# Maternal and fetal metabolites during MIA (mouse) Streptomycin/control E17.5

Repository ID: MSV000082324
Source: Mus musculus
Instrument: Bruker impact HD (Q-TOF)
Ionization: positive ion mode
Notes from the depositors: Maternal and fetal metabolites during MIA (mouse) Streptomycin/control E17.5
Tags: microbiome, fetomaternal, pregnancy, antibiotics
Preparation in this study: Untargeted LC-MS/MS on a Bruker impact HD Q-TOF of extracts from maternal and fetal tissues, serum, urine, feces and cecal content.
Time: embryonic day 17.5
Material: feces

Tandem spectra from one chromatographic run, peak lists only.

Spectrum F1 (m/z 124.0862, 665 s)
102.9563=7.5; 124.0869=100.0

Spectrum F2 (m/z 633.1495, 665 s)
223.0662=3.0; 224.0643=4.1; 225.0496=5.3; 226.0488=2.6; 227.0383=3.3; 285.0150=3.9;
287.0077=3.3; 299.0612=6.2; 300.0619=3.2; 301.0557=4.4; 356.0650=2.9; 357.0656=11.8;
359.0281=2.6; 371.1021=5.0; 372.1008=5.6; 373.1006=11.6; 374.0960=4.2; 633.1487=100.0

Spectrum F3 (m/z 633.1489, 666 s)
223.0634=8.9; 224.0612=4.4; 225.0439=6.4; 225.0607=7.3; 226.0450=5.3; 227.0413=7.6;
285.0096=3.6; 287.0079=4.6; 299.0628=7.1; 300.0604=5.2; 301.0602=6.7; 356.0679=6.0;
357.0658=7.2; 371.1016=6.8; 372.1013=5.7; 373.0970=13.6; 447.1236=3.6; 633.1498=100.0

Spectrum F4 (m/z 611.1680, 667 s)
167.0560=16.0; 223.0625=29.4; 225.0432=38.5; 266.9998=16.2; 285.0143=43.0; 286.0086=13.9;
299.0605=24.1; 355.0685=100.0; 356.0698=13.1; 357.0658=14.8; 359.0248=22.4; 371.0971=85.1;
372.0997=34.0; 373.1006=15.4; 445.1180=23.4; 446.1208=13.2; 608.4677=11.8; 609.4094=15.4

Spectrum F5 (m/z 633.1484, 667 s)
81.0342=2.8; 87.0432=6.7; 223.0601=4.6; 224.0643=3.0; 225.0488=3.8; 227.0405=2.9;
267.0005=2.7; 299.0598=3.0; 300.0597=3.4; 355.0703=3.9; 356.0695=5.0; 357.0709=7.4;
371.0982=9.2; 372.1013=6.6; 373.1002=21.5; 374.0975=2.7; 447.1199=3.7; 633.1501=100.0

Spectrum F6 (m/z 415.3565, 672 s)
86.0953=10.2; 97.1024=6.1; 114.0436=8.0; 121.1045=6.1; 122.0935=6.6; 151.1542=6.8;
160.1208=5.9; 237.1211=6.3; 271.1282=6.3; 271.1681=5.9; 341.1652=6.1; 357.3082=5.9;
359.2544=6.3; 379.1620=5.9; 379.3400=10.4; 413.2984=6.6; 413.3550=12.3; 415.3600=100.0

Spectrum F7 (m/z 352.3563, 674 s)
97.0960=5.8; 107.0853=6.2; 122.1058=10.6; 149.1281=6.0; 174.9849=6.5; 184.0703=6.0;
202.0772=5.8; 239.2357=5.8; 240.2263=9.7; 241.2256=9.9; 291.0860=6.5; 304.2703=7.4;
313.2986=5.8; 319.1288=6.0; 322.2444=5.8; 331.3067=7.6; 339.3123=7.8; 352.3561=100.0

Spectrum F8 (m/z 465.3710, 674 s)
85.0982=7.0; 155.0106=10.3; 166.0862=5.7; 178.0931=6.5; 231.2007=8.0; 238.1743=6.8;
288.8099=5.9; 328.2140=5.9; 345.8208=6.5; 349.2210=7.6; 427.2278=7.4; 427.2637=6.8;
435.3513=11.2; 440.7962=5.7; 462.3422=8.6; 463.2332=5.9; 463.3651=24.9; 465.3714=100.0

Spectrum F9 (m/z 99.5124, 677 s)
79.0000=23.2; 88.0042=20.8; 97.0073=100.0; 98.0058=20.0

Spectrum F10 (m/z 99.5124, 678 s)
78.9920=29.3; 88.0063=31.0; 97.0112=100.0; 98.0100=17.2

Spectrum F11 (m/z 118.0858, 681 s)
97.0147=2.1; 118.0854=100.0

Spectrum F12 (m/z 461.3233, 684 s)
81.0714=2.8; 123.0409=8.4; 124.9982=2.3; 133.1067=2.3; 137.0573=2.7; 149.1199=2.2;
180.1025=3.5; 184.0743=2.4; 203.1809=3.6; 269.1425=2.2; 374.9069=2.6; 377.3408=2.2;
417.2990=3.0; 417.3365=33.2; 418.3404=7.2; 458.3486=3.0; 459.3521=2.9; 461.3226=100.0

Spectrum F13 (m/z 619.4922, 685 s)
83.0836=5.9; 87.0457=7.9; 124.0049=4.9; 157.1158=3.7; 183.9876=3.5; 189.9417=3.8;
291.2168=3.4; 321.2385=13.4; 322.2361=3.5; 348.2584=15.9; 366.2700=3.5; 391.2751=4.9;
461.0939=3.5; 561.2909=6.0; 600.4572=9.9; 601.4725=3.7; 617.4744=7.3; 619.4927=100.0

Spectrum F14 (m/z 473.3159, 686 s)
74.9145=4.9; 147.1146=5.6; 176.9881=6.3; 213.0986=4.4; 234.8486=5.6; 249.0690=24.8;
299.2637=4.4; 305.1288=9.9; 306.1373=10.7; 361.1942=51.6; 362.1917=13.2; 408.3876=6.7;
417.2550=35.8; 418.2546=7.4; 455.2708=5.6; 471.2820=8.3; 471.3368=44.3; 473.3203=100.0

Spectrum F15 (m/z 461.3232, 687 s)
109.1007=3.0; 163.1106=2.8; 177.0533=2.2; 179.1000=3.0; 185.9948=2.4; 248.2133=2.8;
255.1727=2.5; 282.2839=2.4; 399.3639=2.4; 417.3280=4.5; 418.3238=2.7; 419.3439=2.7;
425.3328=2.4; 442.3479=3.0; 443.3712=2.3; 445.3682=3.9; 454.7932=2.4; 461.3234=100.0

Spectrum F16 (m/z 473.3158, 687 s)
95.0828=6.3; 97.0999=6.9; 115.9670=6.7; 173.0322=9.3; 173.9126=6.1; 201.1302=6.3;
249.0660=27.0; 299.2615=6.5; 305.1240=34.4; 307.1095=8.3; 361.1720=10.2; 362.1966=12.0;
417.2118=14.0; 417.2499=18.7; 442.7471=6.9; 465.2932=6.3; 471.3356=76.0; 473.3104=100.0

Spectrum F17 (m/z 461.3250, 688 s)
79.0564=12.9; 117.0705=10.6; 127.1130=11.4; 133.1046=11.7; 136.0744=10.6; 165.0939=22.4;
173.1267=19.7; 229.2025=12.5; 245.0641=15.1; 253.1199=11.0; 393.1041=12.1; 399.1949=12.9;
418.2186=10.6; 443.3533=12.5; 445.3582=12.1; 445.3891=10.6; 459.2581=13.3; 461.3211=100.0

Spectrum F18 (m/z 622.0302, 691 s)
128.0618=8.9; 223.0567=13.7; 254.2226=10.1; 393.9625=11.9; 475.9914=8.5; 477.9905=12.5;
509.1833=17.7; 600.4579=16.7; 601.4626=8.7; 618.4784=21.7; 619.3735=20.1; 619.4172=11.9;
619.4681=14.3; 620.3740=9.3; 620.4152=10.1; 620.4793=12.3; 620.5231=9.5; 622.0264=100.0

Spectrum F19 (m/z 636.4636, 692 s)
95.0901=8.3; 109.1104=8.4; 177.0504=13.1; 184.0678=8.8; 198.0822=6.4; 443.4301=6.2;
495.3895=12.9; 495.4463=100.0; 496.4416=31.3; 591.8530=7.1; 617.4216=9.6; 618.4248=7.4;
632.9462=21.9; 633.4354=7.1; 633.4971=11.7; 634.4487=8.1; 634.4839=8.9; 636.4601=27.0

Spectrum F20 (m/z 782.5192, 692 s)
126.0195=6.2; 145.0255=15.2; 177.0529=27.6; 178.0616=7.1; 184.0738=84.8; 238.2535=59.4;
243.0289=7.7; 254.2494=6.2; 286.0677=15.5; 302.3026=8.4; 480.2757=28.4; 481.2754=18.0;
520.5007=10.2; 522.4851=26.9; 522.5245=7.1; 779.5386=14.5; 780.7250=6.2; 782.5279=100.0

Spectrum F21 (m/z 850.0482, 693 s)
184.0750=7.0; 195.0059=7.6; 234.1589=6.6; 236.9524=6.6; 255.2864=7.0; 378.7199=6.6;
462.2884=7.6; 543.9568=10.4; 583.9745=8.4; 675.9848=16.4; 807.9998=100.0; 809.0139=10.8;
846.1241=8.2; 846.5422=11.6; 847.4853=8.6; 847.5361=10.0; 847.6044=11.6; 850.0511=40.1

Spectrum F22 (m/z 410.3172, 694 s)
81.0697=15.1; 121.0984=17.0; 123.1232=10.3; 151.0745=77.8; 152.0783=12.7; 163.1162=8.6;
189.0809=8.8; 191.0900=12.5; 191.1101=10.8; 192.1086=13.4; 204.1273=8.8; 206.1341=14.0;
218.1304=8.4; 219.1318=8.0; 231.1355=8.8; 253.1989=10.6; 379.6849=8.6; 410.3150=100.0

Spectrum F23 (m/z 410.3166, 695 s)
109.1024=19.5; 122.0755=11.3; 127.0347=9.1; 135.1128=12.4; 138.1291=9.6; 139.0945=9.3;
147.1175=25.0; 150.0650=9.3; 151.0741=100.0; 152.0756=13.2; 177.0956=11.8; 191.1073=63.7;
203.1791=10.4; 205.1276=9.9; 231.1364=14.3; 387.2755=9.1; 393.4214=10.7; 410.3153=76.9

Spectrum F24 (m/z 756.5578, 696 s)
147.9657=1.9; 184.0717=9.7; 211.1257=2.0; 251.1581=1.9; 296.1937=2.0; 420.2798=2.1;
429.3642=3.0; 485.3544=2.3; 502.3249=1.9; 592.6570=1.9; 721.4105=2.0; 738.5554=2.3;
753.3769=3.0; 753.4879=4.6; 753.5790=3.6; 754.4470=2.6; 754.4860=4.4; 756.5585=100.0

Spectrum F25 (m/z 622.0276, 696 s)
253.2136=6.1; 254.2168=6.2; 331.9559=6.1; 348.2527=10.9; 366.2646=7.2; 415.9680=6.8;
425.3954=7.3; 600.4642=14.6; 601.4686=12.5; 602.4470=6.2; 618.4854=8.4; 618.9165=8.4;
619.3632=15.1; 619.4601=12.3; 619.4997=11.2; 620.4428=11.3; 620.4794=19.1; 622.0270=100.0

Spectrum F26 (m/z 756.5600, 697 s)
167.0344=3.4; 184.0722=17.2; 195.0022=3.3; 285.2410=3.0; 291.1521=2.9; 337.1011=4.0;
485.3518=3.0; 521.4558=3.0; 606.9874=3.0; 692.4025=3.2; 711.9516=3.0; 753.4741=5.1;
753.5146=4.8; 753.5704=5.4; 754.4824=3.2; 754.5577=4.4; 755.0354=7.7; 756.5587=100.0

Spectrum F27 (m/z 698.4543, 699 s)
85.0276=1.9; 87.0460=4.2; 184.0727=5.5; 197.1168=1.8; 203.1275=2.9; 299.0619=1.9;
319.2051=2.0; 413.2838=1.7; 553.5410=3.0; 554.5547=2.7; 675.9387=2.0; 677.4487=1.8;
695.4729=1.8; 695.5115=1.5; 695.9816=15.2; 696.4051=5.6; 696.4781=18.6; 698.4517=100.0

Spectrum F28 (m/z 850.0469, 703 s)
184.0723=13.0; 185.0781=10.1; 195.0075=7.4; 283.0238=10.4; 308.2602=8.1; 385.2717=10.1;
534.3170=6.7; 551.5289=6.5; 655.9844=12.0; 675.9695=9.0; 676.5749=7.1; 808.0023=100.0;
808.9933=13.6; 809.0557=10.2; 847.4279=6.5; 847.5676=8.5; 847.6912=7.8; 850.0462=22.4

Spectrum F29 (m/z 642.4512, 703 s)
202.1241=29.3; 335.1488=18.0; 336.1587=25.8; 349.1671=56.2; 350.1729=19.5; 351.1812=25.0;
390.2046=20.0; 404.2210=52.6; 405.2231=15.9; 472.2861=46.9; 473.2911=19.3; 624.4483=82.0;
625.4418=43.1; 626.4274=15.2; 640.4283=19.5; 640.4936=14.3; 640.9114=19.7; 642.4509=100.0

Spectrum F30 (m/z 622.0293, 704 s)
173.1343=9.8; 175.1345=8.0; 245.9303=8.6; 276.1997=9.0; 293.2026=8.0; 330.1999=8.0;
348.2469=9.0; 365.7974=7.8; 393.9746=7.8; 500.0065=7.4; 540.0107=8.0; 600.4733=9.8;
618.4802=19.3; 619.3657=25.9; 619.4406=10.4; 619.4803=21.9; 620.4639=24.3; 622.0280=100.0
